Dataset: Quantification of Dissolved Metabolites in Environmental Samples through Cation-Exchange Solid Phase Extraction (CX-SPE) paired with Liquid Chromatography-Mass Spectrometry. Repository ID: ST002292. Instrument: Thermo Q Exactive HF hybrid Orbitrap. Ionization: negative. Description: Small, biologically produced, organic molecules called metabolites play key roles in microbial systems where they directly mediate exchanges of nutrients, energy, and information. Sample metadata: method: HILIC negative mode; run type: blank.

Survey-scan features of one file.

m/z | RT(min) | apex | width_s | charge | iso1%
288.910 | 13.72 | 4.3e4 | 9 | - | -
69.008 | 13.74 | 6.7e4 | 21 | - | -
141.066 | 13.74 | 3.4e4 | 19 | - | -
87.044 | 13.77 | 1.7e5 | 585 | - | -
114.935 | 13.77 | 1.0e5 | 21 | - | -
139.937 | 13.77 | 4.2e4 | 50 | - | -
122.035 | 13.79 | 2.1e5 | 13 | - | -
227.138 | 13.79 | 4.5e4 | 29 | - | -
132.019 | 13.79 | 3.8e4 | 7 | - | -
61.027 | 13.80 | 6.0e4 | 17 | - | -
157.011 | 13.82 | 5.6e4 | 87 | - | -
215.002 | 13.82 | 4.6e4 | 10 | - | -
96.987 | 13.82 | 3.8e4 | 61 | - | -
124.001 | 13.84 | 4.8e4 | 49 | - | -
61.005 | 13.84 | 4.5e4 | 12 | - | -
281.052 | 13.85 | 6.0e4 | 17 | - | -
122.035 | 13.87 | 2.2e5 | 10 | - | -
152.046 | 13.87 | 7.2e4 | 31 | - | -
82.960 | 13.87 | 3.8e4 | 28 | - | -
61.002 | 13.89 | 2.1e5 | 5 | - | -
148.112 | 13.89 | 5.7e4 | 39 | - | -
146.054 | 13.89 | 5.6e4 | 38 | - | -
138.940 | 13.89 | 4.5e4 | 110 | - | -
205.073 | 13.89 | 4.1e4 | 33 | - | -
171.102 | 13.89 | 3.8e4 | 55 | - | -
137.940 | 13.90 | 2.3e5 | 49 | - | -
99.988 | 13.90 | 8.4e4 | 8 | - | -
155.988 | 13.90 | 4.1e4 | 12 | - | -
138.977 | 13.92 | 6.2e4 | 13 | - | -
137.046 | 13.92 | 4.0e4 | 57 | - | -
115.050 | 13.92 | 3.4e4 | 11 | - | -
66.009 | 13.94 | 2.2e5 | 17 | - | -
65.997 | 13.94 | 1.7e5 | 25 | - | -
76.003 | 13.94 | 7.4e4 | 9 | - | -
135.030 | 13.94 | 7.0e4 | 4 | - | -
76.987 | 13.94 | 5.7e4 | 22 | - | -
109.941 | 13.94 | 5.3e4 | 54 | - | -
227.142 | 13.94 | 4.7e4 | 13 | - | -
200.057 | 13.94 | 4.4e4 | 19 | - | -
94.040 | 13.94 | 4.2e4 | 20 | - | -
